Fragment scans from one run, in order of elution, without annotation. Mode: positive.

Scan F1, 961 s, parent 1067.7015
86.031 <98>; 104.104 <823>; 125.025 <28>; 184.070 <999>; 258.011 <23>; 478.353 <107>; 496.397 <454>; 554.449 <100>; 572.437 <470>; 586.452 <21>

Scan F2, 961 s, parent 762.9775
104.119 <999>; 183.962 <150>; 185.064 <31>; 229.115 <27>; 313.336 <39>; 429.065 <38>; 478.188 <74>; 478.509 <44>; 485.850 <45>; 515.303 <62>

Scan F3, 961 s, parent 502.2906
88.988 <848>; 104.124 <448>; 121.078 <519>; 133.123 <999>; 165.089 <663>; 209.120 <348>; 247.175 <353>; 291.279 <683>; 359.134 <864>; 443.279 <937>

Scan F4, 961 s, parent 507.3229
86.094 <28>; 104.104 <254>; 109.075 <31>; 123.106 <999>; 164.956 <26>; 184.098 <59>; 411.107 <234>; 471.286 <27>; 478.511 <41>; 489.475 <33>

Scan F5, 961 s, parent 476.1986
71.039 <85>; 87.073 <298>; 125.009 <172>; 163.013 <255>; 181.009 <95>; 184.134 <111>; 202.127 <73>; 284.210 <83>; 419.346 <175>; 420.295 <999>

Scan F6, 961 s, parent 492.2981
307.100 <160>; 363.190 <999>; 419.313 <493>; 475.306 <128>

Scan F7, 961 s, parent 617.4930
88.084 <182>; 89.044 <555>; 90.034 <170>; 133.050 <417>; 134.075 <222>; 142.054 <999>; 143.076 <245>; 363.073 <187>; 434.397 <442>; 558.380 <246>

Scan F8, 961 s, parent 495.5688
104.048 <45>; 104.941 <999>; 105.987 <275>; 183.845 <223>; 185.833 <34>; 258.243 <75>; 259.205 <40>; 420.401 <48>; 479.473 <365>

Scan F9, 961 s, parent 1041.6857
86.113 <113>; 104.091 <531>; 105.059 <131>; 184.127 <999>; 377.119 <73>; 496.377 <112>; 497.140 <64>; 498.427 <76>; 518.276 <72>; 546.371 <98>

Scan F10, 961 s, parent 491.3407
95.091 <230>; 109.048 <314>; 146.905 <252>; 149.074 <300>; 158.985 <214>; 323.212 <211>; 379.103 <999>; 435.241 <294>; 455.324 <232>; 473.266 <498>

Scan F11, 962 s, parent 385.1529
91.022 <229>; 149.045 <239>; 221.090 <249>; 222.954 <278>; 225.076 <505>; 227.007 <999>; 239.025 <254>; 241.001 <447>; 275.044 <235>; 331.100 <604>

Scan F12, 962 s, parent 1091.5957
86.065 <127>; 104.118 <894>; 105.041 <193>; 184.103 <999>; 374.166 <98>; 459.223 <107>; 460.949 <106>; 498.263 <189>; 522.372 <152>; 572.319 <111>

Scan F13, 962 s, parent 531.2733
86.082 <22>; 119.086 <999>; 133.042 <149>; 184.048 <384>; 185.052 <177>; 186.090 <109>; 390.322 <21>; 513.463 <84>

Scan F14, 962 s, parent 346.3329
54.975 <455>; 57.013 <944>; 67.030 <658>; 69.012 <899>; 81.096 <732>; 83.088 <903>; 95.104 <930>; 111.073 <459>; 121.117 <999>; 135.067 <836>

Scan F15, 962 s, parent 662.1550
67.017 <38>; 81.048 <197>; 83.063 <176>; 123.081 <681>; 141.181 <159>; 184.128 <999>; 453.769 <35>; 495.822 <41>; 510.895 <42>; 537.922 <49>

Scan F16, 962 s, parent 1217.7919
85.949 <40>; 124.934 <23>; 184.074 <999>; 313.282 <55>; 470.419 <25>; 478.415 <55>; 496.330 <253>; 496.666 <83>; 722.477 <120>; 785.289 <33>

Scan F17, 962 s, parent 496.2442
86.988 <272>; 104.134 <174>; 105.957 <487>; 199.203 <22>; 258.237 <346>; 419.394 <171>; 478.470 <999>

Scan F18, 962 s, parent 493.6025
146.965 <129>; 307.069 <106>; 308.143 <112>; 347.334 <119>; 363.195 <354>; 364.168 <999>; 419.222 <123>; 420.316 <635>; 475.357 <62>; 476.258 <243>

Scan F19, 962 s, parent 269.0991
54.929 <331>; 56.954 <247>; 68.953 <182>; 81.050 <153>; 97.112 <123>; 98.986 <999>; 209.149 <160>; 213.060 <193>; 241.075 <996>; 251.225 <151>

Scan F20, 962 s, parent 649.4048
121.954 <65>; 140.043 <74>; 152.038 <82>; 184.115 <328>; 188.056 <133>; 220.018 <98>; 346.378 <999>; 547.377 <355>; 565.385 <416>; 649.414 <110>

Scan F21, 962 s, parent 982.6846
104.109 <999>; 128.969 <249>; 184.151 <832>; 201.097 <659>; 401.144 <300>; 402.266 <237>; 459.343 <632>; 479.346 <292>; 496.279 <332>; 498.336 <777>

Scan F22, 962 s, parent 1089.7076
86.067 <132>; 184.036 <999>; 185.020 <197>; 460.184 <109>; 478.269 <111>; 496.307 <475>; 520.315 <125>; 536.328 <132>; 594.437 <101>; 595.411 <169>

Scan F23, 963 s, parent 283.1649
54.906 <131>; 56.960 <75>; 68.968 <37>; 71.045 <31>; 83.036 <34>; 88.012 <372>; 97.077 <36>; 121.127 <64>; 142.025 <999>; 227.075 <32>

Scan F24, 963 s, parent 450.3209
56.991 <154>; 71.067 <412>; 74.089 <59>; 81.033 <57>; 83.062 <56>; 85.103 <289>; 123.152 <362>; 141.053 <580>; 149.036 <92>; 450.327 <999>

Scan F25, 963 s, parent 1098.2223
184.206 <240>; 236.817 <252>; 321.138 <272>; 459.256 <999>; 490.818 <462>; 544.063 <373>; 571.811 <218>; 575.083 <218>; 616.753 <701>; 633.097 <252>

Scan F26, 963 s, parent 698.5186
149.032 <331>; 167.019 <488>; 184.111 <811>; 221.081 <673>; 225.117 <754>; 239.133 <999>; 295.102 <381>; 298.907 <396>; 299.243 <589>; 369.168 <423>

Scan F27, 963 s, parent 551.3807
147.058 <94>; 184.179 <45>; 492.373 <999>

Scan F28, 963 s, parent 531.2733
104.125 <999>; 105.127 <437>; 119.127 <434>; 120.143 <152>; 133.069 <62>; 184.097 <865>; 185.075 <498>; 186.032 <571>; 187.017 <134>; 514.485 <346>

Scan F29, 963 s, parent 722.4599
86.007 <47>; 184.156 <999>; 185.053 <291>; 186.010 <93>; 222.079 <28>

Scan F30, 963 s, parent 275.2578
56.945 <688>; 71.089 <324>; 85.056 <360>; 88.973 <383>; 95.080 <408>; 104.993 <999>; 107.088 <310>; 109.056 <474>; 196.993 <359>; 257.176 <854>

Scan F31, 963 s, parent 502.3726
88.077 <743>; 89.070 <889>; 121.009 <519>; 133.006 <999>; 165.052 <569>; 291.206 <910>; 339.412 <533>; 359.099 <925>; 443.332 <539>; 459.228 <555>

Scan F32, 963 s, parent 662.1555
123.068 <224>; 184.067 <402>; 384.857 <270>; 412.664 <739>; 454.857 <584>; 469.925 <439>; 497.000 <579>; 511.866 <897>; 538.940 <999>; 620.935 <547>

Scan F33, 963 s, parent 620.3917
86.058 <38>; 184.047 <999>; 185.088 <190>; 494.274 <25>; 509.011 <26>; 565.243 <72>

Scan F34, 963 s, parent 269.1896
54.920 <353>; 57.012 <201>; 69.075 <156>; 71.046 <124>; 83.030 <135>; 95.070 <159>; 99.016 <979>; 209.031 <112>; 212.993 <141>; 241.068 <999>

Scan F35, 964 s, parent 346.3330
56.989 <831>; 66.984 <759>; 69.048 <970>; 81.010 <832>; 83.067 <999>; 95.062 <908>; 96.115 <643>; 97.115 <985>; 98.055 <666>; 121.156 <832>

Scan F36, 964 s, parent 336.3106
56.933 <363>; 81.001 <275>; 83.099 <143>; 85.055 <210>; 89.088 <999>; 95.062 <187>; 97.078 <133>; 109.129 <184>; 133.043 <280>; 151.108 <874>

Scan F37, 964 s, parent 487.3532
74.061 <69>; 105.050 <420>; 123.057 <298>; 135.093 <82>; 346.324 <999>; 346.848 <66>; 347.322 <901>; 392.997 <83>; 411.090 <367>; 471.348 <81>

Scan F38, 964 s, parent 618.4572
88.058 <999>; 89.078 <472>; 104.050 <273>; 133.017 <656>; 142.038 <217>; 165.058 <135>; 184.136 <133>; 275.230 <182>; 319.313 <291>; 491.249 <152>

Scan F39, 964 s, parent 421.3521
56.914 <574>; 71.045 <600>; 85.023 <436>; 89.024 <999>; 133.051 <772>; 171.148 <342>; 172.145 <205>; 239.162 <263>; 309.062 <214>; 365.166 <386>

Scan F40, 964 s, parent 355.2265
56.993 <144>; 73.023 <664>; 91.066 <603>; 95.007 <59>; 133.060 <241>; 249.111 <63>; 268.854 <141>; 285.086 <999>; 299.105 <82>; 337.252 <82>

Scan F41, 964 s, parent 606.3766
104.033 <144>; 184.041 <999>; 339.287 <26>; 504.364 <31>; 560.247 <89>

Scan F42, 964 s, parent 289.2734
57.054 <999>; 71.103 <752>; 85.032 <313>; 95.073 <213>; 98.963 <274>; 107.083 <144>; 109.077 <153>; 121.113 <195>; 229.123 <171>; 243.143 <140>

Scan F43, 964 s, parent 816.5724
86.045 <490>; 123.020 <493>; 184.072 <900>; 320.289 <938>; 459.131 <328>; 492.160 <999>; 493.084 <535>; 551.374 <369>; 552.572 <554>; 621.598 <335>

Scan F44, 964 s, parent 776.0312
109.113 <462>; 254.262 <389>; 262.327 <340>; 283.890 <813>; 384.908 <424>; 401.158 <362>; 510.967 <999>; 514.770 <435>; 675.019 <328>; 714.148 <315>

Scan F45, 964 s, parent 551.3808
105.142 <146>; 147.006 <72>; 347.397 <47>; 492.450 <135>; 493.353 <999>

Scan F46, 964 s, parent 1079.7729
104.093 <565>; 146.941 <54>; 346.392 <56>; 491.944 <39>; 492.401 <999>; 551.433 <376>

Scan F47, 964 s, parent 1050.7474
86.046 <74>; 104.127 <716>; 105.106 <83>; 184.079 <999>; 185.060 <123>; 511.459 <69>; 522.452 <249>; 523.406 <262>; 529.447 <277>; 530.437 <276>

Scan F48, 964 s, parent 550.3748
104.092 <495>; 146.987 <54>; 184.049 <999>; 221.051 <74>; 225.042 <51>; 239.066 <103>; 295.070 <36>; 299.001 <50>; 345.418 <46>; 491.375 <860>

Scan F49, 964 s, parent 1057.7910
104.136 <826>; 105.135 <166>; 184.097 <999>; 185.043 <212>; 511.477 <105>; 512.460 <141>; 513.506 <95>; 529.527 <360>; 530.451 <577>; 531.424 <394>

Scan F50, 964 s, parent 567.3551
86.093 <150>; 104.109 <999>; 123.106 <21>; 508.351 <480>; 511.236 <21>

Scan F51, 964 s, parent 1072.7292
86.100 <103>; 104.091 <999>; 147.007 <102>; 184.046 <59>; 339.296 <52>; 346.308 <37>; 485.333 <845>; 492.376 <961>; 544.375 <360>; 551.386 <305>

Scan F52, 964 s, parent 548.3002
86.021 <60>; 119.085 <685>; 133.080 <120>; 184.076 <999>; 184.983 <32>; 185.956 <31>; 263.132 <75>; 511.411 <81>; 518.792 <49>; 530.347 <48>

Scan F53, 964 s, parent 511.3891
71.083 <53>; 86.081 <999>; 125.048 <134>; 162.971 <240>; 181.059 <89>; 184.061 <202>; 184.984 <40>; 316.360 <53>; 452.429 <789>

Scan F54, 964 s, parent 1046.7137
86.110 <144>; 104.132 <999>; 184.078 <594>; 459.339 <212>; 460.228 <233>; 461.268 <142>; 492.273 <170>; 493.346 <297>; 520.379 <283>; 529.451 <211>

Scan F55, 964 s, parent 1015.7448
86.102 <119>; 104.138 <926>; 184.118 <999>; 459.151 <169>; 460.198 <200>; 496.413 <236>; 511.424 <112>; 520.210 <119>; 520.542 <122>; 529.422 <575>

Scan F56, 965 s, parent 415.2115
72.956 <30>; 89.080 <42>; 91.086 <20>; 119.065 <999>; 120.089 <518>; 133.058 <33>; 184.173 <35>; 202.072 <22>; 215.937 <23>; 346.027 <44>

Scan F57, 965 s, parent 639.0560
61.949 <55>; 86.079 <43>; 172.882 <40>; 184.053 <999>; 184.988 <532>; 186.028 <289>; 201.121 <52>; 388.761 <54>; 454.505 <47>; 583.331 <133>

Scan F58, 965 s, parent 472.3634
89.066 <520>; 120.988 <571>; 127.129 <506>; 133.086 <553>; 164.988 <975>; 181.006 <247>; 199.229 <248>; 209.087 <306>; 315.174 <999>; 455.326 <282>

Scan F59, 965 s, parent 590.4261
70.956 <324>; 89.110 <727>; 104.087 <280>; 121.000 <181>; 133.072 <663>; 165.124 <293>; 177.059 <196>; 184.150 <999>; 247.160 <296>; 291.295 <599>

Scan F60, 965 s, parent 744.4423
82.980 <97>; 86.962 <310>; 140.118 <110>; 149.024 <93>; 184.117 <999>; 238.250 <667>; 266.087 <242>; 356.952 <106>; 527.451 <111>; 679.168 <137>

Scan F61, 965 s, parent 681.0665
104.056 <999>; 113.000 <100>; 133.935 <95>; 184.064 <555>; 285.141 <105>; 298.066 <114>; 478.862 <160>; 504.094 <98>; 622.184 <182>; 664.820 <120>

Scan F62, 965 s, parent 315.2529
54.934 <334>; 56.925 <474>; 91.033 <409>; 92.114 <309>; 139.055 <999>; 148.991 <553>; 185.106 <309>; 187.073 <285>; 203.071 <782>; 287.205 <406>

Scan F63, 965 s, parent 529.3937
87.919 <82>; 103.867 <21>; 183.978 <999>; 258.181 <181>; 451.434 <94>; 510.544 <849>

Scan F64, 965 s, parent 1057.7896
86.099 <78>; 125.054 <29>; 184.097 <999>; 258.131 <27>; 510.502 <130>; 511.482 <139>; 528.471 <489>; 529.462 <529>

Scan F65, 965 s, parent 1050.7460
86.076 <78>; 184.120 <999>; 185.040 <213>; 512.408 <75>; 522.374 <161>; 523.394 <272>; 524.409 <197>; 529.500 <182>; 530.440 <271>; 531.438 <181>

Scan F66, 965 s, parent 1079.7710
86.116 <127>; 105.092 <215>; 146.944 <96>; 347.302 <54>; 492.383 <796>; 493.335 <999>; 494.334 <633>; 551.390 <231>; 552.440 <370>; 553.440 <256>

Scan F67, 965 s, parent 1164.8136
86.079 <63>; 124.926 <29>; 184.075 <999>; 492.561 <23>; 511.459 <47>; 529.432 <159>; 636.491 <165>

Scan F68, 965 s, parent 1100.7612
104.108 <757>; 184.036 <999>; 258.134 <38>; 492.337 <123>; 511.418 <194>; 529.496 <570>; 551.323 <44>; 554.489 <65>; 572.083 <62>; 572.439 <523>

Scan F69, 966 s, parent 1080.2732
104.092 <820>; 105.072 <60>; 147.022 <98>; 184.112 <56>; 346.413 <37>; 491.879 <48>; 492.306 <999>; 493.344 <386>; 551.419 <167>; 552.343 <82>

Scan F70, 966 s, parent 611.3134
86.086 <418>; 102.089 <299>; 104.094 <795>; 184.127 <295>; 262.967 <260>; 267.950 <999>; 294.009 <373>; 322.051 <869>; 356.122 <529>; 457.245 <334>

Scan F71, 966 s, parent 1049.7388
86.104 <74>; 104.139 <847>; 184.050 <999>; 258.139 <31>; 504.405 <132>; 510.479 <108>; 521.315 <32>; 522.425 <459>; 528.463 <455>; 529.448 <34>

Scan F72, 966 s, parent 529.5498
85.936 <82>; 87.046 <348>; 104.123 <414>; 105.979 <797>; 182.150 <54>; 184.133 <573>; 240.165 <43>; 258.173 <651>; 346.373 <999>; 452.350 <161>

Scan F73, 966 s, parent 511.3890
71.019 <92>; 87.114 <382>; 89.094 <131>; 124.977 <185>; 133.066 <112>; 162.993 <307>; 184.091 <328>; 185.077 <96>; 452.368 <178>; 453.407 <999>

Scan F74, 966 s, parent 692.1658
68.996 <62>; 98.095 <56>; 126.066 <91>; 140.134 <56>; 151.091 <80>; 168.200 <999>; 170.170 <199>; 184.075 <47>; 196.095 <329>; 214.146 <759>

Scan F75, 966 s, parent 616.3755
88.083 <126>; 89.098 <828>; 90.052 <221>; 133.078 <656>; 134.029 <269>; 142.002 <999>; 177.058 <162>; 363.112 <265>; 419.255 <110>; 433.285 <152>

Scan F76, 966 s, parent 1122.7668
86.100 <89>; 125.043 <25>; 184.147 <999>; 511.365 <87>; 529.415 <200>; 594.433 <190>

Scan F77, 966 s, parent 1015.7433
104.141 <745>; 184.053 <999>; 258.047 <26>; 478.399 <130>; 496.417 <444>; 504.373 <126>; 522.439 <468>

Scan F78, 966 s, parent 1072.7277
86.092 <299>; 105.117 <411>; 485.306 <790>; 486.259 <999>; 487.302 <550>; 492.369 <816>; 493.351 <899>; 494.344 <579>; 545.423 <314>; 546.408 <295>

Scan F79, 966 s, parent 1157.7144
86.003 <57>; 124.972 <29>; 184.070 <999>; 492.346 <29>; 504.444 <50>; 522.358 <96>; 529.531 <33>; 636.513 <122>

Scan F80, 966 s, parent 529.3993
86.914 <46>; 106.022 <472>; 107.052 <39>; 183.972 <500>; 184.888 <999>; 258.278 <82>; 259.237 <38>; 453.458 <52>; 512.590 <391>

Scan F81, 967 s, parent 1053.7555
104.116 <939>; 105.048 <213>; 184.079 <999>; 185.061 <293>; 186.074 <159>; 522.434 <135>; 523.417 <238>; 524.447 <243>; 530.475 <252>; 531.470 <240>

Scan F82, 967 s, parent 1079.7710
86.123 <141>; 146.991 <92>; 184.104 <308>; 345.419 <47>; 346.385 <49>; 491.297 <999>; 492.316 <928>; 529.436 <102>; 550.396 <270>; 551.373 <328>

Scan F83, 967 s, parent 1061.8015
104.135 <999>; 105.117 <221>; 183.998 <933>; 185.068 <356>; 186.075 <225>; 529.383 <138>; 530.390 <329>; 531.383 <455>; 532.393 <321>; 533.458 <174>

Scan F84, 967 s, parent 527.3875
89.104 <395>; 90.082 <72>; 104.124 <790>; 133.093 <398>; 134.090 <125>; 177.109 <101>; 184.044 <999>; 327.223 <159>; 328.238 <156>; 509.428 <163>

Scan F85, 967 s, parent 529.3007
86.929 <230>; 87.944 <244>; 88.931 <253>; 99.954 <62>; 106.014 <718>; 125.912 <126>; 240.233 <48>; 258.209 <642>; 346.377 <999>; 452.338 <192>

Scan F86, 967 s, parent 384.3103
57.043 <148>; 71.066 <190>; 85.092 <168>; 89.028 <175>; 102.042 <163>; 121.052 <341>; 165.067 <286>; 227.182 <375>; 283.259 <416>; 340.311 <999>

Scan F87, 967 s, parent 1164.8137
86.105 <76>; 124.884 <41>; 184.033 <999>; 185.089 <218>; 186.170 <58>; 529.357 <61>; 530.408 <79>; 636.435 <42>; 637.609 <51>; 638.462 <54>

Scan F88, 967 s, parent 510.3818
86.059 <106>; 104.113 <39>; 162.987 <22>; 184.040 <999>; 451.371 <62>; 492.351 <24>

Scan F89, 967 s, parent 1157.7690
86.061 <63>; 104.092 <217>; 184.060 <999>; 504.389 <46>; 522.420 <106>; 529.477 <53>; 636.525 <85>

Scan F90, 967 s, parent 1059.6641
104.123 <861>; 105.125 <163>; 184.040 <999>; 185.029 <210>; 511.454 <97>; 512.470 <155>; 513.447 <92>; 529.443 <342>; 530.446 <536>; 531.419 <375>

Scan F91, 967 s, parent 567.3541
87.005 <154>; 104.113 <999>; 105.080 <195>; 131.129 <44>; 184.020 <491>; 508.335 <63>; 509.337 <354>; 512.354 <48>; 515.345 <54>; 550.305 <76>

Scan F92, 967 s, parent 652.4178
86.043 <67>; 104.109 <155>; 184.079 <999>; 185.024 <175>; 262.062 <40>; 369.413 <54>; 504.269 <42>; 523.217 <40>; 597.347 <57>; 635.272 <53>

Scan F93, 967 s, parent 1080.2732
86.050 <187>; 104.105 <999>; 105.130 <134>; 184.124 <144>; 492.283 <569>; 493.273 <655>; 493.729 <90>; 494.385 <116>; 552.434 <239>; 571.029 <87>

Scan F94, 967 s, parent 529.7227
87.002 <58>; 105.043 <999>; 105.962 <204>; 258.183 <155>; 452.410 <78>; 511.478 <267>

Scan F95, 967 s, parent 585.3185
86.109 <240>; 104.090 <999>; 254.873 <173>; 255.964 <146>; 272.034 <210>; 282.007 <659>; 313.975 <397>; 329.941 <193>; 526.332 <192>; 529.322 <646>

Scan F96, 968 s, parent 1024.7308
86.107 <78>; 125.098 <21>; 184.126 <999>; 258.168 <28>; 478.364 <132>; 496.420 <489>; 511.431 <129>; 529.423 <510>

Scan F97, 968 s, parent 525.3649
60.031 <37>; 86.120 <102>; 87.096 <42>; 105.129 <539>; 106.131 <190>; 184.130 <999>; 185.059 <640>; 186.071 <663>; 187.074 <167>; 507.401 <312>

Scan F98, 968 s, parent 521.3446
86.063 <60>; 104.143 <670>; 105.107 <156>; 121.140 <83>; 124.988 <67>; 184.118 <999>; 185.058 <258>; 338.361 <51>; 395.164 <129>; 503.373 <153>

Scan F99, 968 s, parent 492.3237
81.103 <25>; 147.008 <999>; 177.034 <42>; 307.136 <64>; 346.419 <926>; 363.231 <345>; 368.394 <69>; 419.246 <171>; 448.290 <187>; 475.262 <38>

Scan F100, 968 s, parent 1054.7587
105.014 <309>; 184.027 <999>; 185.006 <248>; 186.055 <227>; 523.395 <174>; 524.340 <201>; 525.340 <129>; 530.500 <185>; 531.421 <142>; 532.406 <131>

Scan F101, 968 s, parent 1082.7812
104.119 <999>; 105.076 <197>; 184.106 <186>; 492.352 <344>; 493.315 <663>; 494.355 <523>; 495.357 <254>; 552.348 <165>; 553.411 <232>; 554.436 <128>

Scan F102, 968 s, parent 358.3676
54.947 <54>; 56.991 <25>; 81.087 <28>; 83.051 <26>; 99.075 <999>; 225.058 <44>; 266.113 <28>; 269.074 <148>; 340.393 <51>

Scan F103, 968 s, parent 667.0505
111.032 <309>; 114.982 <329>; 184.167 <999>; 185.161 <148>; 338.767 <142>; 358.970 <149>; 474.294 <135>; 543.303 <259>; 565.573 <202>; 617.290 <176>

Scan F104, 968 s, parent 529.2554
86.883 <200>; 100.070 <38>; 105.944 <780>; 126.010 <143>; 183.883 <999>; 199.100 <31>; 240.109 <39>; 258.175 <544>; 316.382 <28>; 346.356 <830>

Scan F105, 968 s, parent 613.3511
86.043 <122>; 104.114 <999>; 328.250 <45>; 346.251 <53>; 452.255 <109>; 482.239 <98>; 508.273 <85>; 511.318 <242>; 545.320 <30>; 567.451 <196>

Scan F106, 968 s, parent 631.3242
104.124 <999>; 184.173 <126>; 272.125 <112>; 282.080 <351>; 311.911 <119>; 314.024 <230>; 526.281 <165>; 529.280 <438>; 585.224 <521>; 585.755 <109>

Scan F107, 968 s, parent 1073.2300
86.038 <501>; 183.998 <341>; 346.313 <226>; 485.162 <728>; 486.275 <337>; 492.295 <999>; 493.250 <403>; 511.464 <181>; 544.402 <331>; 551.406 <324>

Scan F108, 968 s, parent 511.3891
86.081 <999>; 89.053 <142>; 125.030 <117>; 133.116 <146>; 162.957 <170>; 184.029 <152>; 301.111 <271>; 313.279 <345>; 453.349 <113>; 454.351 <771>

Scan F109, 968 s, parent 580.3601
86.030 <66>; 104.081 <165>; 184.094 <999>; 284.037 <40>; 315.905 <23>; 478.171 <23>; 522.305 <34>; 524.281 <69>; 580.357 <206>

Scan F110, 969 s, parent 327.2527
56.978 <999>; 67.037 <110>; 89.028 <175>; 95.097 <48>; 99.021 <189>; 109.137 <208>; 127.107 <460>; 133.152 <69>; 233.050 <59>; 309.175 <43>

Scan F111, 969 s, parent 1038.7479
86.118 <83>; 104.083 <324>; 125.005 <42>; 184.011 <999>; 510.385 <212>; 511.395 <97>; 529.417 <391>

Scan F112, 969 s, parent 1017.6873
86.097 <75>; 104.098 <795>; 125.023 <24>; 184.104 <999>; 258.075 <24>; 478.388 <129>; 496.413 <537>; 504.440 <130>; 522.401 <560>

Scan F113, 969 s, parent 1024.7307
104.091 <819>; 105.078 <159>; 184.063 <999>; 185.092 <223>; 496.392 <205>; 497.427 <261>; 498.411 <189>; 529.442 <177>; 530.432 <270>; 531.454 <201>

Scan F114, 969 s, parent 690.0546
68.975 <110>; 83.996 <41>; 112.046 <215>; 130.105 <999>; 184.092 <40>

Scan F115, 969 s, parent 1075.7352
86.048 <118>; 104.142 <999>; 184.069 <183>; 485.322 <155>; 486.270 <299>; 487.289 <254>; 492.351 <224>; 493.329 <331>; 494.227 <217>; 546.325 <168>

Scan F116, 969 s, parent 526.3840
133.157 <999>; 177.138 <288>; 184.096 <33>; 186.142 <22>; 195.198 <25>; 221.177 <52>; 239.162 <70>; 283.213 <76>; 327.190 <683>; 526.388 <47>

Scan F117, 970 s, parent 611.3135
86.092 <209>; 104.071 <999>; 184.038 <165>; 268.015 <229>; 321.960 <197>; 322.986 <259>; 354.961 <132>; 357.242 <156>; 485.296 <866>; 544.381 <388>

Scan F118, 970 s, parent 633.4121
86.005 <47>; 89.053 <23>; 104.025 <33>; 133.097 <25>; 184.075 <999>; 185.065 <214>; 292.236 <21>; 523.213 <34>; 579.093 <20>

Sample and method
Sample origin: Homo sapiens
Instrument: Orbitrap Eclipse
This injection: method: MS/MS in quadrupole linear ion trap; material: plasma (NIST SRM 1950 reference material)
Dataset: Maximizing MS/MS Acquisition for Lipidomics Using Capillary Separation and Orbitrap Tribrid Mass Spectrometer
